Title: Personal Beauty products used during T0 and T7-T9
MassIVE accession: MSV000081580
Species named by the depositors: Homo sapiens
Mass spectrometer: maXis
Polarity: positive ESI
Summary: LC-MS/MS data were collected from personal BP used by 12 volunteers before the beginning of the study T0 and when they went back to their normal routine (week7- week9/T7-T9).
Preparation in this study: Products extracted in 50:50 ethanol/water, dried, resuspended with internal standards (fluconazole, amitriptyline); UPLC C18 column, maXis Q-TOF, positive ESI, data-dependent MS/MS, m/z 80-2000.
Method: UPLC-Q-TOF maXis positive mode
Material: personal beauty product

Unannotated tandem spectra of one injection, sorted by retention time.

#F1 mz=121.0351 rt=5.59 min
79.014 38
88.023 100
97.030 30
98.081 27
111.039 53
111.105 18

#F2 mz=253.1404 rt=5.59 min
95.084 52
99.990 40
123.119 28
125.132 25
133.099 30
133.965 22
147.115 11
149.130 17
151.977 12
212.026 18
217.196 22
235.112 24
236.205 21
237.101 27
237.131 31
237.156 16
237.223 29
253.140 100

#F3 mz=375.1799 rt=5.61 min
121.061 41
178.956 30
192.796 34
193.015 100
194.012 46
195.011 47
237.055 31
259.090 51
275.957 47
295.106 37
309.201 32
315.193 62
333.124 45
341.077 73
347.836 47
351.159 45
357.152 46
375.182 74

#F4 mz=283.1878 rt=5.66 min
134.105 36
147.115 33
151.115 35
152.114 35
169.192 33
178.106 41
178.181 30
219.069 49
219.092 33
229.124 32
238.103 36
259.074 31
261.119 33
263.231 29
265.170 40
266.259 36
273.193 30
283.187 100

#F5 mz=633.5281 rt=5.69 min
95.082 55
97.103 45
98.110 45
109.100 43
169.126 44
247.122 43
263.234 47
281.246 87
281.280 51
299.257 100
315.320 60
317.256 46
321.146 75
321.207 49
339.262 62
355.203 61
373.254 74
631.385 64

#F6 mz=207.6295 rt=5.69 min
84.961 28
88.041 27
97.990 35
123.117 34
135.097 39
140.066 35
149.935 30
151.108 27
167.106 33
187.113 42
189.126 24
205.127 100

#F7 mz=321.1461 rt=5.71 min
76.901 8
155.142 14
173.149 10
173.190 8
191.162 7
210.134 8
216.092 8
219.137 8
229.108 13
230.112 8
239.202 8
247.128 8
265.127 13
279.199 12
296.216 9
297.101 9
298.218 9
321.146 100

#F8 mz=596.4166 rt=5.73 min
211.102 34
217.113 24
229.113 64
229.139 17
230.109 18
247.120 82
248.125 39
265.135 100
267.134 17
315.195 20
321.144 41
379.228 19
401.254 59
419.271 48
423.239 20
437.290 23
555.375 35
573.402 39

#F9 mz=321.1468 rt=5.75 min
119.087 35
120.044 25
133.099 20
139.009 33
160.834 23
193.100 24
203.113 28
239.202 23
241.131 16
261.074 19
277.097 25
277.151 5
279.127 6
285.214 11
293.196 23
319.133 18
319.226 23
321.149 100

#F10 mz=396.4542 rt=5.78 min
115.110 10
140.066 14
168.031 9
217.076 13
230.116 14
287.189 10
301.161 14
309.075 13
313.146 13
318.200 13
318.928 9
345.264 9
351.154 9
355.205 10
359.214 14
362.178 13
379.194 13
396.456 100

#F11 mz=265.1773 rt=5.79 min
107.087 82
121.028 56
135.116 100
155.142 70
190.024 82
190.860 77
211.098 85
230.125 95
230.200 95
231.169 66
237.107 82
246.233 72
249.846 69
255.051 84
262.303 69

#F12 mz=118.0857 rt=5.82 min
102.052 12
118.086 100

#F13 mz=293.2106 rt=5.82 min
99.082 74
107.073 77
109.101 85
123.115 61
128.108 69
147.083 100
159.009 92
179.140 58
180.070 59
189.128 65
193.158 70
203.145 91
223.137 78
231.208 77
239.138 72
265.110 89
265.132 69
275.198 66

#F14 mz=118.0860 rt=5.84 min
96.011 15
118.086 100

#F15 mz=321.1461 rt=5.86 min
213.985 26
220.938 15
235.155 42
275.023 22
275.152 43
305.231 24
319.158 29
321.145 100

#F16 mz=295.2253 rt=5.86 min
88.046 26
109.100 33
110.114 25
125.028 24
127.072 35
135.074 28
139.977 27
151.115 29
155.147 25
159.009 33
193.064 23
209.159 29
229.112 23
230.876 25
236.003 28
247.123 25
277.222 23
295.223 100

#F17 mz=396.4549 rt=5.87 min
209.121 17
219.095 14
229.196 15
263.050 19
281.980 20
313.138 23
327.181 15
329.194 14
333.134 17
351.153 25
352.143 21
369.164 25
374.178 12
374.224 15
375.171 14
379.298 16
391.243 16
396.453 100

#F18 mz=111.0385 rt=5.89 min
86.999 78
88.020 25
97.042 40
99.010 100
99.970 17
108.021 83

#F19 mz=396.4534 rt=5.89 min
152.038 12
165.098 14
185.193 9
227.065 12
253.109 12
265.129 11
269.088 10
314.844 10
335.144 9
340.281 15
347.214 10
349.354 14
351.144 11
351.833 11
355.156 10
377.145 10
392.179 11
396.457 100

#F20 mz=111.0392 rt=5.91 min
77.996 93
78.008 20
79.018 95
87.005 79
93.063 17
96.010 83
97.030 67
98.018 100
98.989 57
99.015 85
107.009 67

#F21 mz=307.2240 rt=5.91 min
161.102 40
164.108 31
176.146 24
205.079 38
237.104 19
249.146 70
266.155 29
266.181 25
266.905 33
271.150 52
278.101 45
285.866 30
288.150 39
289.217 46
290.205 34
291.197 35
305.167 24
307.221 100

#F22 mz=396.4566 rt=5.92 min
119.066 10
227.161 13
250.066 11
293.186 9
299.167 15
309.166 9
338.234 11
339.240 21
343.353 8
347.206 8
349.161 10
351.178 11
357.036 12
359.226 11
375.271 8
377.076 11
393.768 8
396.457 100

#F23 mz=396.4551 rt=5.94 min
117.089 14
215.030 10
238.226 18
240.132 11
245.192 11
260.137 13
267.259 16
293.210 12
310.835 10
311.196 11
315.974 18
329.204 13
331.240 9
347.215 14
358.198 8
369.161 10
372.250 12
396.453 100

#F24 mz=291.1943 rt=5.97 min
149.133 38
175.040 35
179.071 37
195.998 41
211.104 45
226.984 46
233.144 33
235.808 30
247.123 27
247.206 32
255.234 94
265.125 31
266.145 41
275.156 38
275.258 27
291.191 100

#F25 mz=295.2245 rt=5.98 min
123.113 22
179.100 18
182.015 23
187.772 18
207.180 34
231.221 40
244.791 18
247.201 16
249.218 14
257.244 10
259.209 27
260.208 17
276.199 23
277.221 65
278.211 25
279.230 17
291.192 25
295.228 100

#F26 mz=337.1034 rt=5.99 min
97.101 27
133.088 40
236.930 25
247.111 24
247.139 40
279.034 34
295.221 46
297.217 23
311.197 42
314.929 48
319.319 11
331.222 28
335.177 23
335.217 49
337.104 100

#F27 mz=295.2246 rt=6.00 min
90.979 11
123.117 17
141.094 19
149.009 11
165.088 18
168.105 17
219.221 18
231.214 11
232.207 13
237.113 13
251.193 11
253.144 13
255.233 10
261.229 12
277.212 11
279.237 12
280.241 15
295.223 100

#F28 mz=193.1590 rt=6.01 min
93.073 43
135.117 35
136.069 28
138.120 38
151.933 15
169.992 33
175.155 30
181.101 50
193.157 100

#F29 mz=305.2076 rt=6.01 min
95.086 23
196.003 31
211.092 30
216.871 23
219.093 36
233.005 18
239.076 44
243.102 21
257.209 24
263.009 45
265.993 6
266.129 16
278.131 28
282.087 19
289.221 31
292.360 15
305.209 100

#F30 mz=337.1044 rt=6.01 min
108.954 20
109.103 30
114.097 41
151.108 36
209.119 30
223.169 31
237.095 28
240.154 32
253.049 34
255.976 22
276.195 22
295.192 42
297.201 100
315.201 24
321.037 48
335.206 32
335.262 41
337.103 70

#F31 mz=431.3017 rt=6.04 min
91.054 24
203.112 25
239.133 23
257.137 17
257.212 20
292.697 25
294.194 100
294.694 96
295.762 18
296.196 25
297.210 21
303.207 22
329.155 31
330.867 21
331.182 21
357.138 19
372.159 22
413.270 19

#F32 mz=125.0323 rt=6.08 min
89.023 100
106.948 48

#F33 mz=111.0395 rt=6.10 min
79.019 32
87.002 100
88.022 27
98.016 34
99.012 38

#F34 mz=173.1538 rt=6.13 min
87.046 41
95.086 50
115.095 48
149.940 41
169.156 39
173.155 100

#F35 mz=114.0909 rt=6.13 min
114.091 100

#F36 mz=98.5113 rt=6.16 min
98.515 100
98.983 19

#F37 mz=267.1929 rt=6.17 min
121.024 60
122.914 23
149.133 41
155.145 18
167.104 45
194.137 47
213.183 47
224.151 46
227.137 33
227.230 36
249.199 51
249.231 9
251.127 25
251.187 39
265.212 52
267.192 100

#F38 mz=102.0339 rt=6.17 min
79.017 38
84.957 19
88.022 100
91.028 23
97.025 40
97.103 25

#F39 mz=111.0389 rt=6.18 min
87.003 100
88.022 90
97.028 50
99.011 46

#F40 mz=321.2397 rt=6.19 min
95.086 24
125.130 6
151.106 23
167.096 8
171.132 27
177.089 24
193.067 22
203.074 15
241.119 27
245.899 23
255.226 28
265.184 19
267.704 11
271.170 28
301.158 20
302.218 19
319.293 14
321.243 100

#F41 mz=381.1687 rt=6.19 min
111.120 18
114.090 7
152.959 22
197.010 18
213.215 17
221.004 14
234.120 14
305.339 9
309.774 9
313.255 12
317.244 9
321.243 18
330.289 11
332.243 22
338.204 16
365.287 19
370.216 16
381.168 100

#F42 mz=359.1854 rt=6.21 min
107.090 12
111.045 9
137.155 13
139.115 6
148.988 100
149.986 9
150.978 11
150.996 7
163.070 8
209.087 7
231.154 12
245.145 7
275.205 7
282.251 8
311.186 8
329.191 8
357.164 6
359.185 38

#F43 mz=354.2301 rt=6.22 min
80.945 17
95.086 15
129.052 19
141.115 20
193.202 15
209.222 18
211.206 100
226.876 15
229.214 69
239.166 14
250.126 18
295.233 15
296.220 28
307.082 13
318.211 13
324.279 15
332.304 15
336.321 18

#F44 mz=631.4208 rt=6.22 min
148.990 34
149.988 30
167.001 37
191.146 30
225.175 35
267.165 36
268.170 40
293.205 60
293.244 33
295.224 100
296.235 57
313.241 32
333.167 34
359.184 42
360.188 39
393.145 33
411.183 44
612.601 43

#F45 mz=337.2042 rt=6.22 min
95.089 37
97.105 25
99.121 30
109.099 64
111.119 30
123.115 34
151.145 28
193.197 25
199.149 22
211.206 100
211.942 10
212.207 68
235.118 22
292.163 25
295.221 28
297.186 23
303.228 42
335.219 68

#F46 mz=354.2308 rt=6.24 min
86.868 28
123.141 34
131.050 30
211.205 100
212.217 37
229.215 33
241.066 25
245.092 31
247.225 33
295.225 34
312.288 38
317.251 31
331.319 42
331.352 26
335.191 36
337.207 36
338.201 26
350.314 33

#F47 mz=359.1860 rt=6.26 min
131.966 12
148.987 100
150.979 10
155.105 15
157.085 11
163.068 7
164.075 11
166.999 27
204.021 10
211.168 8
213.215 7
265.254 8
320.161 11
320.737 7
321.250 12
323.199 7
341.253 8
359.188 71

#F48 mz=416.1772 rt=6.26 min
114.090 25
174.083 19
237.135 20
251.177 25
267.166 37
268.160 25
283.147 23
285.173 83
295.348 28
303.181 62
304.189 28
319.212 22
321.193 21
359.180 22
376.162 23
393.160 100
394.159 30
412.215 21

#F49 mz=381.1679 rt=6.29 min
114.097 58
154.954 31
221.134 36
234.126 37
255.232 33
321.244 39
322.181 31
332.228 37
333.087 31
337.201 52
338.208 31
343.223 57
351.196 38
353.192 33
364.888 37
365.306 38
374.221 33
381.169 100

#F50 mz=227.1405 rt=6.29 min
86.102 24
91.057 14
100.957 36
114.090 24
133.974 29
149.130 35
151.041 42
151.106 14
156.988 15
167.086 17
184.988 12
185.050 30
190.918 28
211.130 11
227.138 100

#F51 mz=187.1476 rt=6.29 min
129.068 19
139.019 19
142.092 21
145.103 25
145.950 22
152.048 30
153.949 14
161.996 16
163.963 11
172.130 28
177.018 20
187.148 100

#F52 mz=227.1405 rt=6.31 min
90.979 52
111.120 55
125.063 34
125.139 46
145.103 52
151.034 43
153.163 8
158.962 31
163.073 32
166.108 52
176.094 45
179.982 45
185.101 54
206.028 43
206.111 12
209.153 25
215.132 41
227.137 100

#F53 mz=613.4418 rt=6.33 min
134.966 7
269.239 6
279.237 5
280.231 6
295.236 6
297.232 5
298.256 6
315.188 8
316.200 6
317.210 100
318.211 34
319.224 91
320.223 9
321.236 10
327.196 6
341.203 9
342.209 5
543.276 5

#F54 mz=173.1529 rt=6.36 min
89.059 37
117.093 24
126.102 33
131.104 31
135.118 28
147.115 27
148.975 41
149.945 17
151.074 43
151.960 34
153.126 27
154.035 38
157.122 19
159.087 43
161.072 22
173.153 100

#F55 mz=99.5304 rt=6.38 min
88.026 100
97.030 85

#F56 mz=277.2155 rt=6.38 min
109.107 72
150.154 38
151.111 91
160.986 21
161.135 57
163.147 53
165.141 65
170.197 54
171.116 51
177.126 46
179.084 31
179.119 90
201.087 100
229.995 57
233.062 43
261.219 46
273.134 89
277.213 86

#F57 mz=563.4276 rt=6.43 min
95.086 27
145.099 21
189.170 21
193.197 24
293.209 100
295.147 23
309.194 35
315.229 27
323.185 23
326.215 20
370.198 21
379.287 26
399.358 21
410.225 30
510.008 32
543.503 23
561.371 24
561.497 68

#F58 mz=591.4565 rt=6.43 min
138.127 26
244.934 28
266.704 29
278.218 30
293.209 75
295.168 25
295.223 52
296.231 29
297.239 32
298.253 24
299.181 27
317.211 100
318.210 37
319.226 60
321.236 59
340.938 31
411.212 33
574.318 31

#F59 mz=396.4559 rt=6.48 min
96.077 7
125.035 8
263.131 6
296.206 9
330.180 5
333.156 7
338.212 7
339.194 5
349.246 8
351.222 5
355.179 6
357.175 6
359.218 7
365.169 5
366.173 7
379.256 6
383.266 7
396.455 100

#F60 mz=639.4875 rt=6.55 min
239.133 50
241.135 8
257.142 85
258.141 16
275.152 100
276.155 25
293.162 41
309.071 9
341.207 18
439.310 54
457.316 53
457.440 9
458.327 23
459.335 13
460.359 9
475.329 25
603.415 9
639.496 16

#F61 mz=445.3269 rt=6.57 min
146.058 12
158.091 10
208.958 8
222.066 8
245.148 100
245.753 6
246.155 14
252.986 11
257.143 9
275.159 7
281.257 11
309.204 12
310.026 6
388.193 10
426.353 11
429.281 7
443.291 6
445.323 7

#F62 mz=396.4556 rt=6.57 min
83.051 4
119.083 4
156.983 4
170.096 4
261.219 4
263.121 4
267.210 4
291.130 4
332.161 4
337.096 4
337.215 3
339.196 3
353.237 4
371.173 5
379.229 4
379.291 5
393.870 5
396.457 100

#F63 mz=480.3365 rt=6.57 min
239.131 55
257.141 36
274.862 18
275.152 100
277.156 19
278.188 31
293.177 19
294.157 18
296.172 21
377.130 21
439.302 29
440.312 21
442.212 23
457.319 56
457.364 25
458.322 27
459.355 35
475.337 40

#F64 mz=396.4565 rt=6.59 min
101.060 4
165.049 5
273.190 3
279.223 3
296.193 4
305.239 5
306.247 3
318.200 4
332.148 4
335.180 5
337.217 3
339.211 3
351.192 3
355.171 3
356.221 3
379.144 4
393.665 5
396.457 100

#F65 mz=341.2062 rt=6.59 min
118.985 15
153.000 16
163.071 19
181.072 13
191.141 14
240.135 16
252.148 17
257.146 15
258.144 16
275.151 14
277.147 16
288.204 16
295.160 16
315.804 13
316.147 16
335.188 14
338.157 13
341.207 100

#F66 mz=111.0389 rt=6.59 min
80.902 25
87.004 99
88.026 72
99.011 100
99.086 9

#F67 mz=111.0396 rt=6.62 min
88.022 57
97.028 81
98.006 24
99.017 100
102.048 97

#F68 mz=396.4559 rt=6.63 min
86.086 5
118.925 4
125.028 5
202.992 4
302.138 4
315.698 7
334.191 6
336.164 5
353.196 9
354.194 6
355.203 5
357.239 4
359.290 4
361.165 6
368.997 5
394.486 6
394.667 6
396.455 100

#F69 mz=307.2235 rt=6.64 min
81.077 22
114.063 24
135.113 18
145.051 20
163.056 20
183.067 19
204.976 15
220.062 19
261.795 2
269.150 13
287.853 16
288.113 14
290.120 19
292.095 12
298.345 19
305.134 13
305.260 18
307.227 100

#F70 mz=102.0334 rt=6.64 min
79.018 35
88.022 100
97.027 20
100.032 15

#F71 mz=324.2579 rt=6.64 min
107.081 39
135.116 32
163.152 34
168.144 33
207.174 41
229.188 32
233.226 35
247.205 100
265.141 35
275.047 32
275.152 73
275.175 32
276.169 35
283.262 31
298.167 36
300.141 35
303.138 33
324.258 65

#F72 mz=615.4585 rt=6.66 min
95.086 6
123.044 8
192.849 6
195.119 5
245.273 5
279.236 5
318.137 5
319.222 100
319.267 10
320.228 34
321.232 11
323.258 8
330.198 6
357.231 6
360.247 5
394.146 6
558.341 5
595.278 7

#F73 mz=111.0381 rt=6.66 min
74.947 21
87.007 43
89.502 36
98.511 100
99.014 29
99.529 26
108.520 33

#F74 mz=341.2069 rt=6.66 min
110.106 16
116.968 13
163.053 14
163.076 20
191.028 16
201.048 12
203.027 16
226.801 12
251.083 15
257.142 12
275.155 33
276.198 15
284.305 15
299.167 16
307.194 11
329.195 17
332.221 12
341.207 100
